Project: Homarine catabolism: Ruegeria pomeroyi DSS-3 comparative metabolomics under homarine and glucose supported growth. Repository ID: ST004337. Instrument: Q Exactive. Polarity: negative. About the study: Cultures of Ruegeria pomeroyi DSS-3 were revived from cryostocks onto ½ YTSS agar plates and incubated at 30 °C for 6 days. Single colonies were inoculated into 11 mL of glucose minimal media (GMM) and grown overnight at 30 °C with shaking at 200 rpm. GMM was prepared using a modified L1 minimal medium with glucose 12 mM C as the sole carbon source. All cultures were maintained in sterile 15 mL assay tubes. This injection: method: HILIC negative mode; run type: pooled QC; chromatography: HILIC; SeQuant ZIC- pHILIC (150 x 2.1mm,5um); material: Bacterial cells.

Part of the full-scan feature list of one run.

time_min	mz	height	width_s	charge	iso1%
5.87	72.9918	6.8e4	8	-	-
5.87	137.0458	6.5e4	15	-	-
5.87	188.0572	6.4e4	12	-	-
5.87	104.0242	6.2e4	17	-	-
5.87	158.0716	5.9e4	6	-	-
5.87	87.0188	4.5e4	27	-	-
5.87	156.0558	4.3e4	7	-	-
5.90	72.0079	5.1e4	36	-	-
5.92	92.0323	6.2e4	25	-	-
5.92	85.0395	5.5e4	12	-	-
5.92	115.0025	3.3e4	11	-	-
5.94	135.0302	6.6e4	20	-	-
5.94	206.1624	3.7e4	11	-	-
5.94	241.2170	3.6e4	17	-	-
5.95	61.0167	2.1e5	8	-	-
5.97	61.0007	2.4e5	42	-	-
5.97	135.9700	4.7e4	50	-	-
5.98	171.1018	4.5e4	19	-	-
6.00	61.0259	4.3e4	13	-	-
6.03	139.0582	2.3e5	24	-	-
6.04	174.0777	6.0e4	28	-	-
6.06	200.0937	7.5e4	4	-	-
6.06	216.0887	6.7e4	12	-	-
6.06	158.0464	5.4e4	12	-	-
6.06	191.0933	5.3e4	19	-	-
6.06	119.0239	5.2e4	17	-	-
6.06	158.0715	4.8e4	11	-	-
6.06	201.0773	4.7e4	13	-	-
6.08	114.9349	5.3e4	5	-	-
6.09	226.9340	4.2e4	49	-	-
6.09	204.0885	4.1e4	7	-	-
6.09	109.0508	4.0e4	13	-	-
6.09	95.0681	3.4e4	8	-	-
6.11	61.0007	2.1e5	13	-	-
6.11	111.0188	1.5e5	41	-	-
6.11	84.0272	5.3e4	9	-	-
6.11	116.0342	4.1e4	12	-	-
6.11	140.0455	4.0e4	7	-	-
6.11	92.0322	4.0e4	8	-	-
6.11	157.0114	3.6e4	9	-	-
6.11	95.0602	3.5e4	8	-	-
6.11	272.8835	3.3e4	7	-	-
6.12	151.0616	5.5e4	10	-	-
6.14	164.0344	4.8e4	20	-	-
6.14	128.0091	3.9e4	6	-	-
6.15	107.0432	3.3e5	8	-	-
6.15	210.0781	7.6e4	9	-	-
6.15	156.0558	7.5e4	10	-	-
6.15	225.0890	6.9e4	13	-	-
6.15	148.0618	5.2e4	13	-	-
6.15	61.0142	4.7e4	19	-	-
6.15	85.0393	4.3e4	13	-	-
6.15	230.1042	4.1e4	9	-	-
6.15	121.0032	3.4e4	15	-	-
6.18	88.9868	3.4e4	19	-	-
6.18	114.9348	3.4e4	7	-	-
6.20	206.1627	3.6e4	9	-	-
6.23	103.0388	4.0e4	12	-	-
6.23	306.0580	3.8e4	10	-	-
6.25	243.0622	7.2e4	21	-	-
6.26	119.0603	7.4e4	22	-	-
6.26	61.0045	5.3e4	23	-	-
6.28	146.0238	4.0e4	17	-	-
6.29	114.9349	4.6e4	5	-	-
6.29	215.0094	3.5e4	24	-	-
6.31	149.0459	1.2e5	8	-	-
6.31	183.0670	6.5e4	14	-	-
6.31	159.0766	6.4e4	36	-	-
6.31	104.0242	5.0e4	7	-	-
6.31	115.0389	4.4e4	33	-	-
6.31	117.0910	4.4e4	19	-	-
6.31	203.0933	3.7e4	8	-	-
6.33	61.0163	1.3e5	9	-	-
6.34	114.9348	3.5e4	5	-	-
6.34	151.0615	3.5e4	7	-	-
6.36	123.0665	5.3e4	8	-	-
6.39	61.0008	2.3e5	21	-	-
6.44	78.9177	4.7e4	61	-	-
6.44	76.0109	4.1e4	6	-	-
6.44	248.0799	4.0e4	9	-	-
6.45	149.0458	9.8e4	10	-	-
6.47	87.0439	1.5e5	132	-	-
6.47	127.0502	5.2e4	30	-	-
6.47	139.0503	4.4e4	32	-	-
6.47	120.0192	3.7e4	11	-	-
6.47	94.0399	3.5e4	17	-	-
6.48	366.0351	4.3e4	12	-	-
6.48	272.8832	4.2e4	9	-	-
6.50	121.0508	3.0e5	7	-	-
6.50	135.0666	9.8e4	8	-	-
6.50	135.0553	5.9e4	14	-	-
6.50	151.0616	5.8e4	20	-	-
6.50	213.0881	4.8e4	17	-	-
6.50	157.0113	4.6e4	7	-	-
6.50	61.0368	4.1e4	13	-	-
6.52	164.0820	5.1e4	30	-	-
6.53	105.9347	3.4e4	14	-	-
6.55	115.0057	5.1e4	13	-	-
6.57	65.9973	3.1e5	17	-	-
6.57	61.0165	1.6e5	23	-	-
6.57	164.0457	7.2e4	14	-	-
6.57	121.0033	4.2e4	9	-	-
6.57	61.0096	3.8e4	9	-	-
6.57	87.0188	3.7e4	37	-	-
6.58	61.0010	2.1e5	7	-	-
6.58	119.0603	7.4e4	28	-	-
6.58	98.0348	6.5e4	11	-	-
6.58	201.0775	5.6e4	13	-	-
6.58	109.0508	3.9e4	20	-	-
6.60	61.0173	1.5e5	14	-	-
6.60	63.9994	5.9e4	44	-	-
6.60	158.0463	4.5e4	13	-	-
6.60	294.1797	3.9e4	12	-	-
6.61	122.0348	1.6e5	14	-	-
6.61	177.0774	1.0e5	17	-	-
6.61	108.0385	5.9e4	21	-	-
6.61	128.0091	4.2e4	39	-	-
6.61	116.9584	3.4e4	10	-	-
6.63	256.0859	4.1e4	10	-	-
6.63	158.0715	3.6e4	19	-	-
6.65	325.1844	5.4e4	39	-	-
6.65	148.0619	3.7e4	15	-	-
6.65	206.1624	3.7e4	9	-	-
6.66	110.0348	2.5e5	23	-	-
6.66	66.0085	1.8e5	18	-	-
6.66	61.0255	5.0e4	4	-	-
6.66	61.0039	3.5e4	5	-	-
6.68	84.0191	7.6e4	31	-	-
6.68	174.0776	6.5e4	14	-	-
6.68	84.0272	6.5e4	17	-	-
6.68	312.8990	6.1e4	81	-	-
6.68	150.0299	4.5e4	33	-	-
6.68	78.9177	4.1e4	9	-	-
6.70	292.8915	2.1e5	72	-	-
6.70	474.2866	3.6e4	6	-	-
6.70	116.0342	3.6e4	31	-	-
6.71	114.9350	3.9e4	32	-	-
6.73	293.8911	4.8e4	36	-	-
6.76	66.0085	1.4e5	5	-	-
6.78	93.0082	1.3e5	5	-	-
6.79	185.0825	6.9e4	29	-	-
6.79	135.0302	6.5e4	53	-	-
6.79	191.0568	5.0e4	26	-	-
6.79	234.9322	4.6e4	30	-	-
6.79	120.0192	4.2e4	11	-	-
6.81	226.9286	4.8e4	71	-	-
6.82	235.9533	1.7e5	51	-	-
6.84	256.0859	6.0e4	27	-	-
6.86	135.9701	3.9e4	14	-	-
6.89	133.0509	2.6e5	6	-	-
6.89	107.0432	2.5e5	6	-	-
6.90	216.0886	6.3e4	37	-	-
6.90	201.0774	4.1e4	11	-	-
6.92	169.0975	9.3e4	41	-	-
6.92	164.0344	6.4e4	46	-	-
6.92	128.9928	5.9e4	26	-	-
6.92	272.8832	3.4e4	18	-	-
6.94	218.9630	4.6e4	26	-	-
6.95	95.9827	4.4e4	11	-	-
6.95	258.9212	3.5e4	20	-	-
6.97	61.0139	5.5e4	5	-	-
6.97	79.9561	5.0e4	22	-	-
6.97	117.0180	4.9e4	7	-	-
6.97	300.9632	4.3e4	14	-	-
6.97	378.9407	4.3e4	9	-	-
7.01	210.0590	1.3e5	18	-	-
7.01	140.9851	1.2e5	42	-	-
7.01	239.1399	8.9e4	191	-	-
7.01	210.0780	6.9e4	4	-	-
7.01	142.0401	3.8e4	9	-	-
7.03	61.0164	2.0e5	9	-	-
7.03	138.0662	1.7e5	4	-	-
7.03	61.0033	7.0e4	22	-	-
7.03	130.0863	6.4e4	19	-	-
7.03	123.0189	5.8e4	42	-	-
7.03	123.0665	5.4e4	12	-	-
7.03	164.0457	4.9e4	18	-	-
7.03	63.9913	4.0e4	27	-	-
7.03	204.0884	3.9e4	6	-	-
7.03	100.0028	3.6e4	16	-	-
7.05	302.0005	5.8e4	12	-	-
7.05	293.8912	4.8e4	10	-	-
7.06	124.9903	6.2e4	17	-	-
7.06	115.0389	4.4e4	63	-	-
7.06	136.9357	4.4e4	27	-	-
7.08	159.0291	9.6e4	8	-	-
7.08	165.0186	8.9e4	56	-	-
7.08	95.9826	5.1e4	5	-	-
7.08	136.0393	4.2e4	24	-	-
7.08	157.0113	3.5e4	7	-	-
7.09	311.9018	6.3e4	28	-	-
7.09	123.9009	5.9e4	81	-	-
7.11	87.0188	4.0e4	29	-	-
7.12	366.0352	3.5e4	27	-	-
7.15	186.0779	3.3e5	4	-	-
7.15	123.0553	3.2e5	5	-	-
7.15	146.0715	3.1e5	4	-	-
7.15	225.0891	3.1e5	5	-	-
7.15	175.0618	3.1e5	4	-	-
7.15	160.0620	2.8e5	5	-	-
7.15	162.0665	2.5e5	4	-	-
7.15	177.0774	2.5e5	4	-	-
7.15	124.0505	2.4e5	7	-	-
7.15	202.0729	2.4e5	5	-	-
7.15	95.0239	2.2e5	7	-	-
7.15	144.0558	2.2e5	6	-	-
7.15	172.0621	2.1e5	5	-	-
7.15	108.0191	2.1e5	4	-	-
7.15	189.0775	2.1e5	4	-	-
7.15	198.0780	2.0e5	4	-	-
7.15	108.0555	1.7e5	4	-	-
7.15	216.0887	1.6e5	4	-	-
7.15	104.0242	1.6e5	6	-	-
7.15	184.0622	1.5e5	7	-	-
7.15	149.0459	1.4e5	5	-	-
7.15	161.0461	1.4e5	5	-	-
7.15	185.0826	1.3e5	5	-	-
7.15	187.0620	1.3e5	5	-	-
7.15	201.0774	1.3e5	5	-	-
7.15	94.0399	1.3e5	6	-	-
7.15	228.0889	1.2e5	7	-	-
7.15	174.0666	1.2e5	9	-	-
7.15	133.0397	1.2e5	4	-	-
7.15	160.0508	1.1e5	4	-	-
7.15	162.0777	1.1e5	7	-	-
7.15	135.0554	1.1e5	6	-	-
7.15	190.0729	1.0e5	12	-	-
7.15	158.0715	1.0e5	3	-	-
7.15	90.0085	1.0e5	6	-	-
7.15	161.0824	9.8e4	7	-	-
7.15	174.0777	9.0e4	4	-	-
7.15	191.0933	8.7e4	4	-	-
7.15	116.0243	8.3e4	10	-	-
7.15	183.0669	8.1e4	9	-	-
7.15	117.0184	8.0e4	14	-	-
7.15	113.0345	7.9e4	7	-	-
7.15	139.0503	7.4e4	7	-	-
7.15	165.0773	7.2e4	37	-	-
7.15	156.0558	7.1e4	9	-	-
7.15	119.0240	7.0e4	18	-	-
7.15	137.0459	6.6e4	6	-	-
7.15	146.0350	6.6e4	18	-	-
7.15	127.0502	6.3e4	18	-	-
7.15	150.0299	5.8e4	18	-	-
7.15	94.0286	5.7e4	71	-	-
7.15	94.0034	5.5e4	20	-	-
7.15	140.0455	5.5e4	28	-	-
7.15	138.0299	4.2e4	6	-	-
7.15	142.0400	4.2e4	8	-	-
7.15	128.0091	3.3e4	10	-	-
7.17	61.0047	4.1e4	10	-	-
7.19	61.0263	5.8e4	25	-	-
7.20	134.9720	5.3e4	99	-	-
7.23	61.0166	2.0e5	8	-	-
7.23	132.0193	4.5e4	13	-	-
7.23	115.0025	3.7e4	12	-	-
7.23	123.8325	3.3e4	8	-	-
7.25	102.0548	1.6e5	116	-	-
7.25	95.9749	9.8e4	45	-	-
7.25	71.0126	3.3e4	14	-	-
7.27	194.9053	2.0e5	81	-	-
7.27	137.9857	4.1e4	8	-	-
7.28	155.9460	1.5e5	62	-	-
7.28	72.9918	3.9e4	21	-	-
7.28	98.0348	3.7e4	6	-	-
7.30	214.0803	1.4e5	80	-	-
7.31	156.9433	1.1e5	27	-	-
7.31	162.0413	9.2e4	17	-	-
7.31	195.9052	4.5e4	38	-	-
7.31	294.1793	4.4e4	8	-	-
7.31	325.0278	4.0e4	13	-	-
7.31	206.1626	3.4e4	6	-	-
7.33	151.0616	1.8e5	18	-	-
7.33	170.9961	8.7e4	29	-	-
7.33	234.9322	5.0e4	20	-	-
7.34	332.8840	5.3e4	79	-	-
7.36	294.8882	4.4e4	18	-	-
7.38	310.9021	2.9e5	83	-	-
7.38	194.9393	2.3e5	83	-	-
7.38	233.9239	1.2e5	20	-	-
7.38	258.9211	4.1e4	24	-	-
7.38	61.0261	4.1e4	11	-	-
7.38	82.9597	3.4e4	5	-	-
7.39	293.8911	5.1e4	19	-	-
7.39	117.9276	3.3e4	12	-	-
7.41	174.9539	2.6e5	82	-	-
7.41	80.9155	2.4e5	4	-	-
7.41	208.9341	1.1e5	26	-	-
7.41	370.8688	6.7e4	45	-	-
7.41	136.9357	5.1e4	20	-	-
7.42	131.0834	1.1e5	19	-	-
7.42	286.9120	7.8e4	20	-	-
7.42	234.9213	6.6e4	14	-	-
7.42	130.0863	5.1e4	11	-	-
7.42	256.0858	3.7e4	9	-	-
7.44	115.0327	5.1e4	9	-	-
7.44	187.0969	3.7e4	9	-	-
7.45	108.0385	3.7e4	11	-	-
7.45	183.0668	3.6e4	8	-	-
7.45	203.0932	3.3e4	5	-	-
7.48	119.0239	5.0e4	16	-	-
7.48	98.0348	3.3e4	10	-	-
7.50	216.0885	4.3e4	12	-	-
7.52	187.0618	5.6e4	14	-	-
7.52	61.0051	4.0e4	6	-	-
7.52	139.0503	3.5e4	7	-	-
7.53	156.0558	3.3e4	7	-	-
7.55	169.8488	8.9e4	37	-	-
7.55	312.8508	5.0e4	7	-	-
7.55	274.8663	4.9e4	7	-	-
7.56	174.0775	3.6e4	10	-	-
7.58	410.8365	1.1e5	8	-	-
7.58	314.8488	5.4e4	7	-	-
7.58	146.0350	4.9e4	12	-	-
7.60	61.0007	2.7e5	70	-	-
7.60	408.8389	1.2e5	9	-	-
7.61	226.9237	5.9e4	33	-	-
7.61	88.9868	5.3e4	53	-	-
7.64	111.0552	1.7e5	11	-	-
7.64	61.0012	1.6e5	12	-	-
7.64	127.0502	6.9e4	7	-	-
7.64	113.0344	6.8e4	12	-	-
7.64	164.0456	6.5e4	13	-	-
7.64	162.0776	6.3e4	18	-	-
7.64	160.0620	6.3e4	8	-	-
7.64	292.0048	5.0e4	32	-	-
7.64	90.9701	3.8e4	21	-	-
7.67	138.0186	8.9e4	9	-	-
7.67	302.6825	7.2e4	19	-	-
7.69	253.8835	2.2e5	31	-	-
7.69	218.8957	1.4e5	20	-	-
7.69	299.6851	1.2e5	28	-	-
7.71	61.0165	2.4e5	12	-	-
7.71	180.8414	1.2e5	12	-	-
7.71	306.6781	7.7e4	11	-	-
7.71	61.0040	5.4e4	13	-	-
7.71	87.0075	3.8e4	5	-	-
7.71	325.1847	3.3e4	7	-	-
7.72	184.8221	1.9e5	20	-	-
7.72	360.8713	5.6e4	13	-	-
7.72	281.2486	5.0e4	16	-	-
7.74	358.8734	1.5e5	13	-	-
7.74	256.8789	1.4e5	29	-	-
7.74	178.8434	1.1e5	20	-	-
7.74	304.6803	9.2e4	27	-	-
7.74	220.8936	7.7e4	21	-	-
7.74	160.8421	5.8e4	14	-	-
7.74	290.0069	5.3e4	30	-	-
7.75	356.8755	1.4e5	15	-	-
7.75	184.0851	4.0e4	9	-	-
7.77	305.6792	2.3e5	31	-	-
7.77	180.8263	1.8e5	23	-	-
7.77	176.9039	1.6e5	24	-	-
7.77	102.0548	1.4e5	55	-	-
7.77	119.0239	6.7e4	21	-	-
7.77	256.8860	4.1e4	17	-	-
7.78	224.7624	1.3e5	15	-	-
7.78	175.0617	1.1e5	16	-	-
7.78	177.0774	1.1e5	12	-	-
7.78	216.8977	9.5e4	16	-	-
7.78	117.0909	4.5e4	19	-	-
7.80	174.9060	1.7e5	18	-	-
7.80	89.0232	7.0e4	87	-	-
7.80	220.7664	6.4e4	32	-	-
7.80	307.6774	4.9e4	22	-	-
7.80	150.0299	4.5e4	15	-	-
7.80	213.0880	4.5e4	10	-	-
7.80	123.8362	4.2e4	67	-	-
7.81	61.0360	1.0e5	40	-	-
7.83	125.0345	9.4e4	23	-	-
7.83	61.9981	8.7e4	86	-	-
7.83	72.0079	6.6e4	22	-	-
7.85	148.0507	3.1e5	13	-	-
7.85	136.0506	3.0e5	14	-	-
7.85	66.0085	2.3e5	5	-	-
7.85	65.9973	2.2e5	8	-	-
7.85	96.0555	1.2e5	15	-	-
7.85	69.0082	9.2e4	12	-	-
7.85	161.0458	6.8e4	20	-	-
7.85	146.0350	6.6e4	12	-	-
7.85	162.0777	6.5e4	16	-	-
7.85	84.0191	6.5e4	8	-	-
7.85	108.0384	6.4e4	8	-	-
7.85	140.0456	6.0e4	8	-	-
7.85	116.0243	5.9e4	16	-	-
7.85	138.0298	5.3e4	8	-	-
7.85	113.0345	5.2e4	8	-	-
7.85	133.0590	5.0e4	13	-	-
7.85	104.0242	5.0e4	12	-	-
7.85	135.0301	4.6e4	9	-	-
7.88	110.0348	2.8e5	10	-	-
7.88	107.0432	2.5e5	13	-	-
7.88	171.0668	2.4e5	13	-	-
7.88	122.0348	1.9e5	10	-	-
7.88	107.0239	1.9e5	9	-	-
7.88	138.0662	1.8e5	9	-	-
7.88	146.0714	1.1e5	10	-	-
7.88	93.0082	9.6e4	14	-	-
7.88	67.0289	9.1e4	26	-	-
7.88	187.0619	8.7e4	9	-	-
